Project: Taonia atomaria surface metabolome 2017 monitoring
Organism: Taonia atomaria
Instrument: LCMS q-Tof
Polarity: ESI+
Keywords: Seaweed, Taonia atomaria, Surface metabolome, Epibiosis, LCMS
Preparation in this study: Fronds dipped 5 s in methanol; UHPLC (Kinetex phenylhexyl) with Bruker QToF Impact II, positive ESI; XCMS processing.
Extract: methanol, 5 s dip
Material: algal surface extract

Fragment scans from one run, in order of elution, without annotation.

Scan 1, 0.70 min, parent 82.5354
mass/charge = 80.0343 71.0290 81.0339 77.0077 72.0282 78.0311 53.0130
height = 999 282 131 56 44 40 36

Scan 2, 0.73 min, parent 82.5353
mass/charge = 80.0343 71.0290 81.0329 58.9971 69.0268 77.0081 72.0277 78.0320 62.0237 60.0216
height = 999 411 212 131 103 67 66 56 41 33

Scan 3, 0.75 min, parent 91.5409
mass/charge = 80.0344 71.0290 62.0234 82.0138 81.0335 89.0404 58.9976 72.0281
height = 999 798 94 88 52 51 46 35

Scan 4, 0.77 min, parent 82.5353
mass/charge = 80.0343 71.0289 81.0329 58.9974 69.0270 77.0081 78.0324 72.0281 62.0239
height = 999 522 133 127 72 68 62 61 42

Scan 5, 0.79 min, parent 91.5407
mass/charge = 80.0344 71.0289 82.0137 62.0235 81.0334 89.0401 58.9973 72.0279
height = 999 773 92 77 70 51 50 42

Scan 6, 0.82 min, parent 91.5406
mass/charge = 80.0346 71.0291 89.0401 82.0137 81.0335 62.0233 58.9975 72.0281
height = 999 467 121 56 55 48 38 30

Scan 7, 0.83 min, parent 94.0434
mass/charge = 80.0344 71.0289 94.0447 81.0334 89.0399 77.0080 58.9973 83.0379 72.0278 92.0432 82.0135 62.0234 69.0266 78.0325
height = 999 410 179 123 121 107 98 84 72 70 46 42 33 31

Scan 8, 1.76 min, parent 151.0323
mass/charge = 123.0136 146.0298 118.0352 61.0284 86.9927 105.0033 124.0145 114.9875 128.0203 132.9980 110.0079 147.0320 141.0518 125.0116 68.9825 119.0347 148.0260 106.0037 133.9998 129.0195 73.0291 75.0448 120.0387 45.0346 80.9479 112.0067 122.0296 87.9924
height = 999 621 309 224 212 210 197 195 178 158 142 130 130 121 106 94 80 61 61 49 37 36 33 33 32 32 32 30

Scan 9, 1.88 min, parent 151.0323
mass/charge = 123.0139 146.0299 118.0346 61.0284 105.0034 86.9928 128.0192 132.9980 114.9874 125.0119 110.0090 124.0148 68.9828 148.0277 106.0149 147.0337 115.9883 108.9586 141.0528 88.9899 137.0298 45.0333 56.9638 82.9445
height = 999 355 237 221 209 190 157 151 145 127 124 82 66 66 63 62 59 57 56 55 53 45 35 31

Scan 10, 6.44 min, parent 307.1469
mass/charge = 59.0484 87.0433 163.1102 131.0840 80.9477 297.1492 147.0652 106.0737 202.8914 133.1026 220.9058 113.0250 148.1083 219.1201 81.0709 105.0544 109.1002 205.1077 205.1227 69.0453 147.0762 162.0237 164.9160 154.9985 89.0590 259.1372 283.9223 45.0334
height = 999 919 708 620 561 452 416 401 401 394 387 379 372 372 357 350 350 350 343 335 335 335 335 328 321 314 314 306

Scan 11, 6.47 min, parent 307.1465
mass/charge = 107.0854 79.0542 59.0484 57.0687 182.1607 220.8830 93.0711 131.0861 164.0241 242.0288 69.0446 105.0687 263.9190 132.9881 291.1590 145.0997 190.9250 304.9475 305.1777 101.0559 119.0840 208.1295 55.0538 206.0627 135.1036 179.0381 305.1342 85.1030
height = 999 938 842 818 722 722 710 698 698 686 638 638 614 602 602 578 578 578 578 566 566 566 554 554 530 530 530 518

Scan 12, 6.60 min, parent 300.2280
mass/charge = 300.2310 107.0491 112.1125 108.0520 85.0649 113.1150 298.2171 45.0333 111.1040
height = 999 694 210 126 31 29 27 21 21
